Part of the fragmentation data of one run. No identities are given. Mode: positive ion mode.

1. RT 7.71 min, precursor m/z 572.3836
89.0603:13  144.0756:7  166.0912:5  177.1120:5  210.1152:5  221.1395:5  254.1443:4  311.2951:100  312.2971:29  313.3016:6  343.2444:4  439.7541:8  569.3987:35  569.8546:6  570.3472:6  570.4056:9  572.3922:5

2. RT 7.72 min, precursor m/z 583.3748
87.0447:1  89.0583:2  133.0853:3  177.1160:1  188.1018:1  249.0381:1  309.2775:1  311.2950:17  312.2999:4  572.3845:3  572.8932:2  580.3593:2  580.8972:4  581.3952:4  583.3746:100

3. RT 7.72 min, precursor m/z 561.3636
89.0592:6  133.0848:3  177.1105:4  309.2791:1  311.2940:30  312.2988:11  313.2989:2  550.3622:1  558.3508:2  558.4042:7  558.8767:2  559.3870:2  561.3607:100

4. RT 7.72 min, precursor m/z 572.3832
89.0592:9  95.0861:5  97.0981:4  133.0876:7  309.2742:5  311.2931:100  312.2965:29  321.2247:5  343.2543:7  569.3402:7  569.3999:30  569.4790:7  569.8381:5  570.4014:10  570.8552:5  572.3874:8

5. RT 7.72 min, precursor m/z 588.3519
95.0858:11  138.0329:20  160.0451:21  177.1117:13  204.0721:14  205.0140:22  213.1120:14  283.2640:24  293.0627:21  309.2760:32  311.2968:71  312.2939:14  413.3731:10  425.1620:12  558.0186:17  582.3611:11  584.8796:51  585.4069:29  585.8663:16  586.0500:18  586.4377:32  588.3576:100

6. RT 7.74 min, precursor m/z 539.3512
89.0596:4  133.0846:5  177.1122:4  199.1231:3  205.0147:2  221.1489:2  249.0410:2  311.2946:48  312.2973:10  413.3969:2  536.3425:3  536.8415:2  536.8668:2  537.3419:4  537.3733:3  539.3495:100

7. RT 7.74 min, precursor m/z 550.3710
85.0947:4  89.0596:11  127.1449:4  133.0825:17  144.0755:4  166.0874:7  177.1105:14  210.1105:11  309.2787:5  311.2932:100  312.2968:22  327.2052:5  547.3408:11  548.8511:6

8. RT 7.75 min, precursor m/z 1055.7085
133.0844:1  309.2831:1  311.2936:4  312.2994:1  771.4346:1  1051.6852:2  1051.7511:3  1052.7166:2  1053.6980:1  1055.7080:100

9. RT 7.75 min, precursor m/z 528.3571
89.0580:5  133.0854:4  134.0899:5  166.0894:6  177.1074:6  213.1133:4  295.2021:4  311.2947:100  312.2961:33  387.3542:4  483.3223:4  485.2489:5  508.4257:6  510.4240:4  525.3459:20  525.3777:18  526.3748:15

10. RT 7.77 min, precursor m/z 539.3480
89.0586:5  132.0642:2  133.0849:3  166.0880:2  215.1280:2  258.1462:2  267.2654:3  268.2591:2  309.2796:7  311.2934:24  312.2954:4  377.2224:2  383.2530:2  413.3814:2  501.3051:2  519.4481:2  524.3198:2  528.3752:2  536.3347:3  537.3340:4  537.3757:5  539.3475:100

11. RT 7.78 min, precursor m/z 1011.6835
89.0644:1  133.0807:1  309.2812:1  311.2932:4  312.2975:3  313.2986:1  323.2613:1  727.4093:1  971.5602:1  1007.6650:3  1007.7291:3  1008.6464:2  1008.7299:2  1009.6628:2  1009.7083:1  1011.6797:100

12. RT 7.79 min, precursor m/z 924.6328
311.2936:1  312.2987:1  639.3528:2  922.0128:1  924.6323:100

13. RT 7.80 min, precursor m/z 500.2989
81.0686:14  95.0510:7  138.0315:14  160.9919:8  182.0581:13  191.1025:7  191.1344:7  204.0746:12  267.2702:16  270.1060:10  275.0627:8  295.0746:7  310.2851:8  311.2930:51  312.3155:11  337.0895:11  382.2784:10  425.1428:13  469.1652:7  497.3653:18  498.3727:19  500.2979:100

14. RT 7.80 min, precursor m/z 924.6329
311.2956:1  639.3548:1  920.6714:1  924.6331:100

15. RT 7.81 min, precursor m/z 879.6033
311.2938:2  312.2967:1  595.3318:1  875.5720:1  875.6486:1  876.5626:1  876.6478:1  877.5969:1  879.6034:100

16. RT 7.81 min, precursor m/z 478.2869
81.0665:3  109.0998:3  137.1213:3  138.0320:6  142.0783:4  147.0332:7  160.0472:16  187.1377:3  204.0705:6  205.0162:17  205.1970:3  222.0165:5  249.0405:9  267.2596:4  311.2920:19  312.3063:4  381.1212:5  425.1435:5  463.3999:4  469.1699:3  475.3155:3  478.2867:100

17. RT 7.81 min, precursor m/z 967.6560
95.0826:1  133.0866:1  147.0834:1  187.1306:1  259.1232:1  271.1491:1  309.2758:2  311.2928:4  312.2981:2  721.9233:1  890.4980:1  901.0157:1  963.6472:5  963.7111:3  964.1127:1  964.5947:1  964.6321:2  964.6916:2  965.2443:1  965.5967:2  965.6609:2  967.6555:100

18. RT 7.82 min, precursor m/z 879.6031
311.2953:1  312.2977:1  595.3300:1  875.6490:1  876.6586:1  879.6030:100

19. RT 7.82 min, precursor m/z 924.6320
311.2967:2  312.3004:1  639.3530:2  920.6834:2  921.6068:2  922.0104:2  922.6169:1  924.6323:100

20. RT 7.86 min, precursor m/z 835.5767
311.2952:2  312.2999:1  551.3016:1  831.6210:1  832.6200:1  833.5403:1  833.6169:1  835.5768:100

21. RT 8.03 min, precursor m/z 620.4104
229.9191:14  245.9366:16  246.9204:14  247.9339:16  248.9153:14  267.9452:16  269.9353:26  289.9426:19  290.9315:14  329.9582:16  331.9545:32  351.9589:13  393.9694:30  413.9760:31  455.9874:31  475.9926:25  477.9906:35  540.0052:75  558.0178:33  617.4507:19  618.4365:14  620.4117:100

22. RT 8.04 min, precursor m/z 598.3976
85.0981:2  89.0566:1  117.0899:2  133.0823:2  144.0741:1  166.0916:3  177.1098:3  188.1017:1  210.1134:2  243.1418:1  311.2979:1  336.2538:1  337.2113:1  380.2849:2  461.7615:2  587.4080:8  587.9091:3  595.9142:6  596.4234:7  596.5045:1  596.7120:2  598.3976:100

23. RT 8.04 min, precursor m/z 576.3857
89.0586:3  133.0865:4  166.0879:2  177.1118:4  188.1055:3  250.0460:1  311.2930:2  337.3065:3  338.3132:2  377.2149:1  385.3751:1  386.2309:1  450.7738:1  554.2814:1  565.3958:4  565.8895:2  572.4235:2  573.4127:4  573.8980:4  574.3561:1  574.4099:5  576.3845:100

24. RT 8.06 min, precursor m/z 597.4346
87.0426:4  113.0957:3  166.0925:5  205.0165:5  210.1222:5  219.0791:3  266.1368:3  297.3251:4  308.2235:3  311.2976:6  312.2977:5  395.3083:4  461.7626:3  567.2452:3  579.4492:4  587.4084:5  587.9164:5  594.4368:3  595.3201:4  595.3707:8  595.4356:6  597.4337:100

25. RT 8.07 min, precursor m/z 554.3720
89.0607:1  127.1499:1  133.0860:2  151.0742:1  166.0854:2  177.1112:3  188.1000:1  210.1106:1  221.1342:1  229.1599:1  254.1412:2  276.1443:1  298.1793:1  417.2465:1  465.1843:1  525.2971:1  543.3855:3  543.8835:2  551.6331:2  551.8847:4  552.3990:4  554.3707:100

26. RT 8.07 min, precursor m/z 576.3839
89.0586:4  147.1171:4  187.1510:3  210.1159:3  212.1310:3  217.0990:3  232.1320:3  254.1458:3  276.1592:4  337.3127:4  375.3356:3  377.3159:3  565.3914:5  569.3139:4  572.4228:3  572.8871:3  573.3818:6  573.4362:7  574.3479:5  574.3795:5  574.4219:5  576.3846:100

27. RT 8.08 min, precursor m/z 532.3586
89.0571:2  133.0837:3  144.0789:1  166.0976:1  177.1089:2  188.1008:2  199.1263:1  210.1211:2  221.1388:2  254.1447:2  276.1595:1  336.2426:1  337.3195:1  395.2226:1  511.4029:1  521.3595:2  521.8707:3  525.2841:1  529.4024:2  529.8875:1  530.3912:2  532.3578:100

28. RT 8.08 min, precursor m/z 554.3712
89.0577:4  133.0854:4  177.1203:3  191.0360:1  210.1115:1  232.1277:3  377.2210:2  380.7658:1  391.1963:1  417.7461:2  511.2548:1  516.2952:1  516.3513:2  543.3625:4  543.4231:1  544.3855:2  551.3632:2  551.4079:2  551.6366:4  551.9016:4  552.3967:8  554.3715:100

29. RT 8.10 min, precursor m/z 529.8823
89.0617:14  109.0999:5  117.0934:4  133.0861:6  155.1001:5  188.1061:11  221.1396:4  229.1446:5  243.1195:4  276.1533:5  373.2045:4  395.2209:14  400.6972:4  495.1219:5  506.3137:4  521.3744:9  526.3278:4  527.3067:5  527.3920:100

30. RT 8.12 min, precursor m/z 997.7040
177.1127:1  259.2292:1  307.2615:1  309.2751:3  311.2887:2  312.3005:2  515.3141:1  539.2972:1  798.4814:1  979.2402:1  993.6286:4  993.6815:4  994.1097:2  994.6503:4  994.7485:2  995.0823:1  995.4038:1  995.5887:2  995.6575:6  996.1109:1  996.1542:2  997.7031:100

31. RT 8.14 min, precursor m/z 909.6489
149.1304:1  185.1156:1  199.1331:1  283.2640:1  309.2755:2  439.1289:1  468.3640:1  657.3848:1  884.0482:1  904.0364:1  905.5752:2  905.6902:2  906.0837:2  906.5754:1  906.7158:1  907.0782:2  907.4697:1  907.5527:2  907.5936:3  908.0348:1  908.0776:1  909.6502:100

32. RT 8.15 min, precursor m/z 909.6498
115.0739:1  133.0872:1  309.2824:1  311.2939:1  312.2976:1  415.3480:1  595.3722:1  905.0590:1  905.5258:1  905.5743:2  905.6980:2  906.0728:1  906.5609:2  906.5900:3  906.6989:1  906.9000:1  907.0714:1  907.5856:3  907.6342:2  907.7211:1  908.0766:1  909.6501:100

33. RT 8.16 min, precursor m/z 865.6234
89.0572:1  134.0953:1  199.1319:1  213.1495:1  280.0451:1  283.2589:1  308.2640:1  309.2844:3  311.2810:1  482.3503:1  856.0311:1  861.5439:2  861.5833:2  861.6713:1  862.0335:2  862.2208:1  862.5736:3  862.6822:1  863.0565:2  863.5601:6  864.0512:3  865.6237:100

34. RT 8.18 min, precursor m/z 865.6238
81.0313:1  135.1140:1  177.1257:1  309.2780:2  311.2959:1  567.4193:1  735.4603:1  811.2784:1  861.5271:3  861.5792:1  861.6232:1  861.6800:1  861.9911:1  862.0475:2  862.5423:2  862.6002:1  863.0397:3  863.4837:1  863.5569:4  863.8642:1  864.0334:3  865.6237:100

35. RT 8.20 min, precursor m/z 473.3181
122.1047:6  205.0202:5  249.0663:58  305.1316:45  361.1941:98  362.1956:26  362.2889:4  410.9261:5  417.2554:53  418.2588:6  471.3683:4  473.3178:100

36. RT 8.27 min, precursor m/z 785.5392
95.0742:2  99.0769:3  157.1203:1  159.1143:2  283.2607:3  291.2333:2  309.2768:4  311.2956:4  471.3845:2  606.5309:3  624.5532:2  771.3039:2  781.4809:3  781.5439:5  782.4979:6  782.5819:2  782.9563:1  783.4891:7  783.5414:5  783.8663:4  784.0253:2  785.5388:100

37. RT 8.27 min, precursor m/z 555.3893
94.0849:4  98.0667:4  111.1121:4  151.1455:4  169.1598:5  172.9923:4  177.1174:4  225.0297:4  312.2972:6  376.0452:4  385.7448:5  517.5348:5  519.4088:4  532.3992:4  552.3340:6  552.4733:5  552.6232:10  552.8151:7  553.3708:26  553.4242:14  553.8660:16  555.3853:100

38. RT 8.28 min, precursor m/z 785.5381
117.0897:5  199.1312:2  215.1247:3  273.1866:4  302.2151:2  309.2727:4  311.2930:3  515.3344:2  624.5541:2  674.4432:2  769.5212:4  781.4886:6  781.5588:5  782.0013:5  782.1611:2  782.5180:7  782.5745:9  782.9868:6  783.4893:9  783.5558:7  783.9955:6  785.5377:100

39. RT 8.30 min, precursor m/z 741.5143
89.0593:2  195.8076:2  199.1333:2  215.1245:6  222.1516:2  253.2375:2  283.2621:2  309.2781:3  311.3034:3  406.2492:2  483.3600:2  725.4731:2  737.4844:5  737.5628:2  737.9540:3  738.4603:7  738.5547:2  738.9706:9  739.4880:10  739.9283:2  739.9965:4  741.5140:100

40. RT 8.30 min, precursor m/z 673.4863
81.0714:9  93.0731:11  95.0849:11  161.1303:10  259.1328:8  309.2807:24  311.2941:16  339.3267:10  509.1870:8  543.6436:9  640.4963:9  656.5252:9  669.9401:9  670.4337:12  670.4802:11  670.9166:11  670.9479:9  671.0446:10  671.4113:55  671.4733:37  671.5157:25  673.4792:100

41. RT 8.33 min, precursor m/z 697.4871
117.0899:2  199.1279:2  213.1430:2  253.8516:2  266.1715:2  269.1743:2  277.2164:3  283.2652:4  309.2825:3  311.2953:6  321.2432:2  340.3304:3  530.3000:2  693.4270:2  693.9256:2  694.4498:7  694.9720:2  695.4685:9  695.5326:6  695.5906:2  695.9476:7  697.4851:100

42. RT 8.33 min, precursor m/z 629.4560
125.0277:4  144.0757:5  160.9939:5  175.1460:7  187.1323:4  217.0925:5  276.2024:4  309.2767:8  339.3282:4  345.1788:5  413.3892:4  483.4023:4  611.4598:4  611.5012:5  621.3792:4  626.4173:5  626.4754:7  626.5195:5  626.8969:6  627.3932:7  627.4803:15  629.4609:100

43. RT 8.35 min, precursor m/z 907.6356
159.1144:3  160.9902:3  199.1325:4  216.1304:4  273.1852:5  307.2675:3  309.2808:5  312.2980:3  421.2520:3  798.5383:3  903.0802:4  903.5276:3  903.6403:9  904.1073:5  904.5432:5  904.6013:9  904.7078:3  905.1022:4  905.5659:9  905.6193:18  906.0707:7  907.6337:100

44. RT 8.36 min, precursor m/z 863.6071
101.0955:2  283.2642:4  305.1483:2  311.2913:4  430.3768:2  431.3770:2  441.3655:2  833.0269:2  833.5302:2  858.5420:2  859.0698:2  859.5443:5  859.5850:5  859.6583:4  860.0486:7  860.5381:5  861.0401:5  861.2314:2  861.5351:3  861.6076:14  862.0469:7  863.6077:100

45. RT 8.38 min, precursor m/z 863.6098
167.0690:2  199.1345:3  215.1276:2  283.2632:4  309.2794:9  339.3199:3  340.3289:3  429.3757:5  430.3772:6  431.3810:6  841.5582:2  859.5537:12  859.6455:5  860.0869:6  860.5840:7  861.0024:3  861.0515:3  861.5488:12  861.6184:12  861.9203:3  862.0640:6  863.6069:100

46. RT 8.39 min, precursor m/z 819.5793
89.0594:2  201.1134:1  279.1578:1  281.1688:1  309.2746:1  339.3337:1  340.3275:2  418.2470:1  507.2787:2  697.2083:1  772.5314:1  808.6512:1  815.5048:2  815.5622:6  816.0363:5  816.5295:6  816.6244:2  817.0153:4  817.5447:7  817.7332:1  818.0040:5  819.5796:100

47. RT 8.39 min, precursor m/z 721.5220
107.0869:3  133.0825:4  155.0633:3  199.0925:2  243.1184:4  283.2646:3  302.2251:3  309.2810:6  397.2671:3  399.2978:3  529.8268:3  717.4543:4  717.9725:3  718.4682:10  718.5432:3  718.9705:3  719.0038:3  719.4596:9  719.5197:4  719.7706:3  719.9774:6  721.5227:100

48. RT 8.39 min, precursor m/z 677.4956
125.0732:2  155.0657:3  156.1405:3  171.1417:2  211.1315:2  307.2633:3  309.2845:4  311.2959:7  323.2580:3  381.2476:4  406.2518:2  645.3704:2  663.5717:2  673.7877:3  674.4216:7  674.4613:10  674.9515:4  675.0909:2  675.3973:5  675.4567:9  675.9325:7  677.4935:100

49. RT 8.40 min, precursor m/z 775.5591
133.0837:1  233.1729:1  309.2883:1  311.2945:2  323.2585:1  339.3260:1  364.3336:1  445.2757:1  463.2872:1  467.3099:2  619.3873:1  628.7526:1  642.4431:1  696.1073:1  771.5139:4  771.5553:3  772.0145:4  772.5036:3  772.5601:2  773.5369:5  773.9908:5  775.5535:100

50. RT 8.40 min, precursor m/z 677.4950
99.0768:2  121.1066:2  133.1077:2  199.1304:2  210.1608:2  216.1125:2  283.2700:2  287.1466:3  309.2781:3  591.3846:2  605.4174:2  643.4496:2  660.4559:3  673.4944:2  674.4055:3  674.4465:4  674.5197:3  674.9412:3  675.4186:4  675.4489:5  675.9446:2  677.4995:100

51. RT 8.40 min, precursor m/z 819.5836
177.1136:2  224.1177:2  283.2574:2  309.2839:3  311.2942:6  325.2724:3  351.1298:2  369.2401:2  564.4509:2  621.4315:2  649.4622:2  789.5225:2  815.5040:4  815.5741:14  815.9932:5  816.0623:15  816.5526:12  817.0170:6  817.5164:13  817.5699:10  818.0303:11  819.5783:100

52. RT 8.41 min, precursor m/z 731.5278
147.0803:1  191.1855:1  256.0724:1  293.2123:1  305.1119:1  309.2825:1  339.3254:1  340.3298:1  393.2710:1  419.2285:2  727.5070:1  727.9741:3  728.1302:1  728.4192:1  728.4770:4  728.5845:1  728.9512:1  728.9966:1  729.4626:6  729.5058:9  729.9572:3  731.5283:100

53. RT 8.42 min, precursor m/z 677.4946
107.0831:2  155.0778:2  244.1547:2  267.1389:2  283.2627:2  303.1397:2  309.2790:3  339.3294:1  340.3269:2  385.2944:2  429.3708:2  446.2917:2  471.2580:1  643.4686:2  647.3927:2  674.0729:2  674.4282:2  674.9269:2  675.4006:3  675.4724:3  675.9648:3  677.4961:100

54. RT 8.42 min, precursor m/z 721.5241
147.1196:2  149.0977:1  155.1018:1  173.1176:2  199.0924:2  232.0949:2  243.1146:2  309.2776:6  311.2921:1  315.2035:2  323.2623:2  339.3264:4  717.5443:2  717.9619:4  718.4398:2  718.4738:2  718.5560:4  718.9756:3  719.4718:4  719.5542:3  719.9905:3  721.5227:100

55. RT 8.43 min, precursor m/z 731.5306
101.0589:1  115.0765:1  117.0727:1  117.0904:1  171.1433:1  177.1285:1  186.1303:1  237.1014:1  283.2646:1  309.2761:1  311.2982:1  337.2311:1  419.2288:1  433.3405:1  727.5815:1  728.4583:1  728.5135:1  728.9948:1  729.4849:4  729.9558:1  730.0100:1  731.5286:100

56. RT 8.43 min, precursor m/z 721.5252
89.0588:3  109.0994:3  127.0377:4  133.0836:3  207.1354:2  215.1388:3  309.2716:4  311.2911:5  331.1787:2  339.3274:6  587.3557:2  702.4910:2  717.9700:3  718.4694:7  718.5251:4  718.9454:4  719.0979:2  719.4279:4  719.5054:7  719.9450:2  719.9845:2  721.5231:100

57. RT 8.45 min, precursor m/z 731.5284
101.0958:2  117.0914:2  125.0782:2  137.1076:3  171.1331:2  183.1088:1  275.1996:4  283.2547:2  309.2805:3  323.2629:1  419.2368:3  727.9228:2  728.4559:2  728.5067:3  728.7719:2  728.9484:2  729.4033:2  729.5119:12  729.5580:5  729.9278:2  729.9662:4  731.5280:100

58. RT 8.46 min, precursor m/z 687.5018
155.0684:1  283.2659:1  309.2798:1  340.3454:1  375.2025:1  431.2782:1  683.5193:1  684.4332:2  684.4899:1  684.9221:1  685.4681:3  685.5068:3  685.9555:1  687.5024:100

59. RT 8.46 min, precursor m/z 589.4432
85.1000:2  89.0594:3  117.0914:4  123.1154:2  135.1209:2  137.0955:2  167.0841:2  171.1327:2  215.0902:2  226.9180:2  247.1346:2  257.2721:2  309.2699:2  311.2893:3  381.3511:2  558.0208:3  586.0445:2  586.3945:4  587.3359:3  587.3981:4  587.4400:5  589.4451:100

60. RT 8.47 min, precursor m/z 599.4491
185.1348:2  193.0359:1  233.1717:2  243.1480:1  260.2273:2  278.2412:2  290.1517:1  319.2294:2  415.3279:1  439.1873:1  480.2306:1  509.4183:1  560.5047:3  561.4989:1  567.5023:2  580.5371:2  596.2828:1  597.2776:2  597.4102:2  597.4437:6  597.8810:1  599.4499:100

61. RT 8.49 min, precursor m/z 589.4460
89.0571:2  125.1225:2  131.0822:1  136.1183:2  146.9759:1  156.0773:3  171.0603:1  179.1331:2  233.1500:1  241.1747:2  275.1061:1  277.2128:2  335.2084:3  363.2476:1  441.3230:1  463.3112:1  551.8611:2  586.4182:2  586.4752:2  587.3896:2  587.4435:3  589.4426:100

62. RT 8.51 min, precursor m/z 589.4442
81.0672:1  113.1407:1  133.0862:2  157.1061:1  188.0622:1  195.8066:1  238.8953:1  243.1330:2  271.1725:2  309.2416:2  339.3225:3  413.3700:1  433.3588:2  558.0056:2  558.0389:1  573.4840:2  586.0433:3  586.4380:3  587.3244:4  587.4079:4  587.4503:3  589.4432:100

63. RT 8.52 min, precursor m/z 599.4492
157.1240:2  173.0980:2  175.1388:2  200.1590:2  221.1378:2  232.8100:2  244.1679:2  245.1225:2  262.1993:2  330.1798:2  343.2190:2  379.3087:2  398.3464:2  411.3610:4  416.7286:2  546.4126:2  556.1424:3  562.5098:4  596.4504:2  597.3135:3  597.4392:23  599.4487:100
